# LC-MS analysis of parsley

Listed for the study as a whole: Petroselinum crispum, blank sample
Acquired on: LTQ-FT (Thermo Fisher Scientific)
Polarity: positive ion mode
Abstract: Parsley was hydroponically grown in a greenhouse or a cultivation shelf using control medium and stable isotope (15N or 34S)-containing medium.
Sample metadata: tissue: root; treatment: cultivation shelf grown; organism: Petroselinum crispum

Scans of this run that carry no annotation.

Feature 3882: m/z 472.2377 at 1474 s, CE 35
265.0993:100 264.1231:76 340.8872:43 312.1369:39 324.9922:36 266.2330:34 295.1185:34 294.2404:31 456.1391:29 341.9522:24 296.0358:22 258.8637:19 339.8197:19 311.3725:16 342.9073:15 260.0595:12 327.6934:11 455.1906:11

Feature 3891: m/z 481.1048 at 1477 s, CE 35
352.0962:100 463.1775:7 335.1212:3 334.1198:1

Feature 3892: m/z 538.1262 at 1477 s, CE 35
334.0438:100 409.0756:70 520.1993:12 306.1214:12 231.0177:6 317.1324:4 391.2007:1

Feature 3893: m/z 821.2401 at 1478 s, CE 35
776.8350:100 659.2783:78 798.9800:71 538.2591:53 633.6909:40 629.0350:34 688.9617:34 560.1671:31 612.5885:28 461.0742:27 280.0143:24 692.2903:17 405.0549:16 688.2048:15

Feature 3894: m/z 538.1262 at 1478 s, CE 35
334.0408:100 409.1046:81 335.1511:45 410.0900:37 306.0516:12 520.2590:9 521.2715:8 231.1231:5 307.1013:5 317.1240:4 318.1584:2 232.0746:2

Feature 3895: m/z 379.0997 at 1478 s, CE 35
305.2490:100 360.7658:30 181.1378:13 247.0300:13 129.1575:13 333.2196:11 203.2184:10 362.3569:9 369.4572:8 204.0692:8 332.2445:5 322.2452:5 335.2839:5 359.6543:4 111.8958:4 306.0048:4 312.8271:3 302.0432:3

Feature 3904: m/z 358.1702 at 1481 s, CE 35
294.9661:100 340.7207:42 258.8094:31 208.8921:9 114.9052:8 293.8409:6 340.0213:5 226.0931:5 339.3511:4 149.9991:4 257.7336:3 241.0799:3 179.0216:2 277.0013:2 132.9077:1 326.1233:1 292.1635:1

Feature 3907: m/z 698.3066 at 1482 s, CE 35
565.9748:100 434.3447:87 433.4136:70 506.1436:65 608.0417:62 665.5606:34 660.4233:29 680.3476:27 318.1384:27 473.2842:26 586.4467:17 652.0883:16 626.5287:15 505.2086:15 308.2499:13 641.8242:12 516.1573:12 566.9179:12

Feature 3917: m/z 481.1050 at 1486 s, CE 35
352.1137:100 463.2844:7 335.0524:2 334.1500:2

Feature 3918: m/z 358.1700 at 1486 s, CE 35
295.0916:100 340.7625:54 258.8210:33 208.9404:12 258.1141:9 115.0194:8 150.0342:4 226.0734:3 179.0482:3 162.9247:3 196.1359:3 276.8293:2 240.9202:2 132.8894:2 292.9852:2 229.0331:1

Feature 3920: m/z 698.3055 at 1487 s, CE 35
566.1225:100 527.9370:54 344.0346:52 608.2828:51 680.2122:44 432.3947:25 476.4487:24 681.5609:24 506.3558:21 474.1552:19 302.3731:19 528.8339:18 434.2135:18 475.2176:15 454.3440:14 607.2485:12 565.3981:11 662.5168:11

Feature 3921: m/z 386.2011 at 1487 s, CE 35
368.1974:100 294.7943:43 369.3616:28 340.2643:26 350.3033:22 296.0893:20 329.2146:18 322.3455:17 324.2996:16 298.0684:15 239.0944:14 224.1018:14 205.9536:13 212.1871:13 348.1059:11 254.2485:10 227.8506:10 149.9337:10

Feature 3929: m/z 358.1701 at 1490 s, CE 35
294.8509:100 340.8081:31 258.9989:22 340.0832:11 208.9046:10 115.0105:5 178.9851:3 225.9628:3 162.8376:2 150.0143:2 240.9259:2 276.7607:2 338.7950:2 132.9827:1

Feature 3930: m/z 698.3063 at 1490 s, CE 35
566.4467:100 434.3636:74 608.3844:50 476.2375:47 527.9120:41 433.0101:34 302.3552:26 252.8117:25 599.8373:22 431.5143:21 545.7488:19 565.3862:17 644.6703:15 635.4721:15 661.2920:12 548.4337:11 294.0865:11 506.4305:10

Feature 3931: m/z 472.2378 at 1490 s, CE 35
264.1691:100 295.0418:43 258.7505:15 340.1104:12 426.0734:9 339.3811:8 454.1701:6 241.0684:6 174.1319:6 208.9425:5 462.8739:4 242.1767:4 411.4178:4 425.0075:3 450.7401:3 324.1769:3 428.2587:3 309.2106:3

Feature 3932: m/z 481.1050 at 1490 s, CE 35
352.1062:100 353.1469:25 463.1942:7 464.2353:2 335.0580:2

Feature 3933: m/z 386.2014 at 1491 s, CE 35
295.0067:100 258.7611:96 368.1611:67 296.1895:58 350.2494:41 114.9935:34 294.2796:30 187.8297:30 366.2958:28 208.9564:28 340.3880:25 369.2625:25 358.1188:22 273.8788:21 224.1108:21 376.8849:20 291.2026:20 333.2773:18

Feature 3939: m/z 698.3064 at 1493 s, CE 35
566.3347:100 608.2114:78 528.8871:64 434.1892:51 477.5305:49 680.4217:36 262.1449:29 567.0063:26 302.2782:23 551.4387:22 495.2332:19 476.3022:15 507.0605:14 593.0319:13

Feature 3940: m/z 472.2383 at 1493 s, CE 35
264.1192:100 295.0891:16 339.8102:14 174.1444:7 368.1367:7 426.1907:5 454.1355:4 339.1407:3 240.9754:2 208.9399:2 368.9351:2 325.0891:2 395.1316:2 324.0263:2 132.0051:2 365.4029:1 162.7968:1 245.2809:1

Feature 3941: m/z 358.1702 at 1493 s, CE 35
294.9199:100 340.8689:94 258.8647:32 340.0193:17 294.0030:13 208.8777:11 338.9935:6 114.8679:4 258.1443:3 226.0821:3 149.9854:3 162.8573:2 326.1744:2 295.9276:2 276.3397:2 337.9129:1 257.2880:1 241.0084:1

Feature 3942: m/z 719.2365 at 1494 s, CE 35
379.3073:100 545.5298:53 515.3137:53 683.3618:52 622.0331:48 599.4631:46 614.6776:39 512.5164:33 587.1102:30 221.1625:27 364.1723:27 368.3326:25 542.3995:22 647.5699:16 342.3902:14 464.0521:8

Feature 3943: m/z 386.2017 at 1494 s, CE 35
295.0266:100 368.2738:40 296.1313:39 188.1553:31 114.9485:26 322.7668:23 350.1707:21 208.7769:17 340.3665:17 259.2002:17 224.0175:16 177.9109:14 178.9192:13 366.1403:10 132.9871:9 215.8375:8 206.1513:8 273.0901:7

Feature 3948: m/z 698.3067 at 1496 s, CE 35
609.3948:100 608.3264:48 667.2357:48 566.3734:40 567.3336:30 565.7468:30 527.4565:22 476.4586:21 501.2780:19 276.9247:10 681.0870:10

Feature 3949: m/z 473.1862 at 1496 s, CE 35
264.0388:100 294.9279:50 259.1050:17 265.0100:16 339.8231:12 174.0157:8 368.2782:8 427.0641:8 340.7665:7 296.0344:7 425.9704:7 177.9319:6 317.2489:5 395.2272:5 240.8557:4 369.2448:4 353.2248:4 450.2065:3

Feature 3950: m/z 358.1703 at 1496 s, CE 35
294.8747:100 340.7892:69 295.9870:19 208.9559:10 340.0891:8 260.0051:7 178.8173:6 114.9462:6 294.2506:6 210.0083:4 293.3009:3 226.0934:2 342.3083:2 163.9764:2 149.9282:2 145.9382:2 241.0019:2 291.0152:1

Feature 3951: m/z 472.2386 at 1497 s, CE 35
264.0267:100 294.8813:27 258.8398:13 174.1211:9 339.9396:8 340.8862:8 454.2424:6 258.1541:5 368.0369:4 339.2291:3 343.1939:3 241.0191:3 426.1327:3 208.9721:2 428.7443:2 450.3763:2 276.8579:2 453.4410:2

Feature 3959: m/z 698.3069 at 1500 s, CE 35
567.1964:100 476.4564:79 609.4540:55 679.5950:37 681.1043:28 471.3550:26 566.2775:25 318.9642:19 335.3108:15 477.3912:12

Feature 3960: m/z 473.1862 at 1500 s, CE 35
264.0330:100 294.9404:43 339.7118:21 258.8197:18 174.1469:11 368.1498:8 425.9959:6 340.7037:5 265.0400:5 296.0114:4 357.1555:4 369.2684:3 145.1556:3 209.1103:3 346.1387:3 427.0771:3 455.4475:2 454.0695:2

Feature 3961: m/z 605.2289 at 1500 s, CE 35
265.0037:100 229.0183:40 264.3124:37 294.8653:32 396.2639:30 472.1066:27 246.9340:19 340.8229:18 394.9471:16 397.1351:14 528.2802:11 498.4779:8 457.3021:7 208.9770:6 439.2064:6 229.9019:5 368.3610:5 258.9318:5

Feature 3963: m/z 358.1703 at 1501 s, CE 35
294.9561:100 340.8481:77 258.8458:32 340.1216:28 294.2745:12 208.7901:9 115.0111:5 226.1078:3 338.9266:3 293.0637:2 257.7418:2 150.0986:2 296.2131:2

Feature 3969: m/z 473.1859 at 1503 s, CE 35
264.0834:100 294.9752:28 265.1097:26 339.9323:16 368.1698:16 174.1415:14 258.9652:11 454.3051:9 294.0284:7 455.2278:7 369.2517:6 340.6852:5 344.1106:5 427.2917:4 228.8427:4 395.0636:4 282.2860:3 223.2755:2

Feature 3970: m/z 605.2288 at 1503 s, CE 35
264.9452:100 294.8653:69 472.8349:55 229.2822:55 587.6347:41 396.4442:37 207.1051:33 458.3518:31 487.4049:27 455.2995:25 264.2852:24 340.6661:23 454.2624:22 586.7646:20 473.4587:18 429.4172:18 557.0816:18 265.8480:15

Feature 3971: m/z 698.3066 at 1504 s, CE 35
530.2069:100 360.1719:31 682.4786:3 294.2602:2 274.3177:1 379.3890:1

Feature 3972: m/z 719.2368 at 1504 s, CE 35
379.0834:100 515.3849:77 613.3614:61 701.7689:60 587.3764:37 573.3704:37 497.3998:29 555.0384:23 395.1402:11

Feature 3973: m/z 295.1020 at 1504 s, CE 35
259.0823:100 114.9470:96 277.0215:89 144.9824:49 241.0657:46 96.9936:45 132.9052:37 174.9182:16 169.0757:13 204.9567:12 222.9388:11 126.9572:10 217.0099:9 160.9891:5 271.2957:4 228.2057:4 249.1960:4 275.9370:4

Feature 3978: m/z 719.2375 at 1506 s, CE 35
701.4437:100 395.2797:64 643.4592:64 569.5375:56 600.0855:49 486.2857:39 629.6256:38 590.3533:33 483.4763:29 444.4817:28 647.9105:26

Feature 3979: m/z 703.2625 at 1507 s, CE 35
532.3027:100 685.4408:82 554.2730:68 281.2169:65 487.3875:51 534.4415:43 604.5792:36 344.2256:33 619.3677:25 502.4103:25 470.1707:22 521.1740:18 570.5502:11

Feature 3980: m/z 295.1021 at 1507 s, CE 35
114.9800:100 258.9617:98 276.9635:96 145.0623:51 96.9665:43 241.0299:43 132.9511:41 174.8815:18 249.0878:12 204.8856:12 126.9905:11 228.2380:11 169.0878:11 250.1315:10 217.1564:7 223.1866:7 163.0003:6 271.1306:6

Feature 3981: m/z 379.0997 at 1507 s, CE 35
361.3449:100 362.3145:59 308.2471:49 247.0312:23 305.3158:22 234.1629:7 291.3506:5 129.1294:5 290.3090:3 112.0134:2 343.3526:2 333.1326:2 313.1773:2 141.1479:2 265.0187:1 359.9558:1 319.1497:1 203.2410:1

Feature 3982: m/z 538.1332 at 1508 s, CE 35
334.0441:100 409.0771:75 520.2176:11 306.0345:11 368.0011:8 395.1603:7 231.0483:7 317.0645:4 471.9615:3 527.1088:1 434.2203:1

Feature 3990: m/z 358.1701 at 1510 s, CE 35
295.0200:100 340.7339:49 258.8638:34 294.2348:20 208.7703:14 115.0167:7 257.8848:4 226.1166:3 178.8653:3 241.0291:2 150.0836:2 162.9474:2 276.8609:2 127.0433:1

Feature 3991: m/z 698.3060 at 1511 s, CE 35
476.1536:100 566.2631:98 434.4670:93 608.4218:71 680.2744:48 607.5488:40 302.2542:37 631.2184:28 345.2794:25 634.0108:23 433.0602:22 534.8824:20 224.9838:18 335.0870:18 654.2833:17 548.2619:17 668.0836:15 372.1110:14

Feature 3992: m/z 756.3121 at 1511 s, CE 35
613.7117:100 482.0861:80 330.0671:40 580.5161:35 544.1880:30 702.2163:26 490.5925:25 624.3076:20 465.2598:18

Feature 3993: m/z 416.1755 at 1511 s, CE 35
338.9724:100 321.0985:42 338.3372:18 398.3520:9 162.8431:6 398.9696:5 352.8737:5 302.9844:3 356.1193:3 152.0208:3 222.9626:2 334.8555:2 144.9808:2

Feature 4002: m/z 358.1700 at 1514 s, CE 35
295.0835:100 340.7251:63 258.8692:46 208.8348:15 114.8793:9 339.9395:5 179.0209:5 258.0022:4 226.0374:4 149.9154:3 339.2273:3 277.0094:2 241.1182:2 132.9347:2 257.0855:2

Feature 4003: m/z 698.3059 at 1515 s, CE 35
434.4006:100 566.4129:93 608.4531:75 476.2727:54 509.9601:45 344.2535:38 607.8286:26 399.8621:22 479.3514:22 547.2325:15 609.1912:15 565.7707:15 504.0686:14 662.1953:14 564.6352:12 264.2222:11 519.4819:11 596.3266:11

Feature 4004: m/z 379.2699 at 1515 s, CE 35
305.2352:100 361.3501:27 129.0684:22 362.3518:7 308.3232:6 112.1096:5 234.1215:5 344.3526:3 233.1775:2

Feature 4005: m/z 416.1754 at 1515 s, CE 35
338.8564:100 321.0356:38 320.3311:10 398.8951:8 398.1721:5 162.9440:5 302.9160:3 356.2196:2 222.8998:2 152.0787:1 379.2905:1 176.9167:1

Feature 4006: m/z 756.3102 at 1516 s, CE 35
492.4655:100 440.4644:81 739.1230:71 718.3253:67 710.0739:56 651.7977:51 721.4455:47 549.3473:40 448.8944:38 666.3602:30

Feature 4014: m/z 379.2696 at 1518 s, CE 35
305.2292:100 129.0440:23 361.3091:20 112.1205:5 234.1237:4 362.3578:2 308.3471:2

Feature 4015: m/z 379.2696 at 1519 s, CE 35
305.2385:100 129.0315:26 306.2033:24 361.3383:20 362.3217:8 112.0161:6 234.0910:5 233.1671:2 130.1755:2 308.2269:1

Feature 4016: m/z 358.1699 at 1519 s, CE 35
295.0112:100 340.6660:70 258.8844:24 208.8455:17 258.2044:13 114.9517:10 226.0686:4 149.9892:4 162.9739:4 178.7948:3 276.8208:2 241.1624:2 126.8990:2 133.0410:1 350.0917:1 284.1488:1 311.9671:1 291.2531:1

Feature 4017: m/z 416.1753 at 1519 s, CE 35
338.9209:100 320.9343:48 338.1581:11 320.1879:10 398.8913:8 162.9439:5 398.2570:3 302.9657:3 222.9572:3 356.2382:2 379.4297:2 397.3768:2 145.0370:1 152.0742:1

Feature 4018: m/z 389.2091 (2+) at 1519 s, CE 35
379.2948:100 320.9290:19 339.0909:12 162.8811:6 176.9702:6 190.0814:5 203.2146:4 320.1172:4 338.3979:3 145.0162:2 303.0130:1 301.1614:1 359.2018:1

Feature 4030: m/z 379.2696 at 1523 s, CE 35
305.2270:100 129.1424:21 361.3581:20 112.0582:5 234.1787:4 233.1877:2 362.3182:2

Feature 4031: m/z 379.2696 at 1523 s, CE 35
305.2471:100 306.2088:31 129.0418:25 361.3374:17 362.3696:8 112.0224:6 234.2126:4 130.0671:3 233.1655:2

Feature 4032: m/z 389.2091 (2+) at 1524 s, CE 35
379.3087:100 321.0313:16 339.0430:13 177.1135:7 162.8561:7 190.0724:6 203.1866:6 320.2985:5 144.9981:3 302.9409:2 338.3143:2 284.8386:1

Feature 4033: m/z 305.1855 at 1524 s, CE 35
234.1108:100 155.0832:4 177.0840:3

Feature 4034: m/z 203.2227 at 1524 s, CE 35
129.0668:100 112.1125:10

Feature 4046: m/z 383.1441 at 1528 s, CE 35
365.1886:100 263.0775:64 347.1957:13 221.0580:10 245.1224:9 203.0042:9 217.1455:8 348.2661:6 227.1129:5 329.1620:4 145.0756:3 299.1989:2 175.0369:2
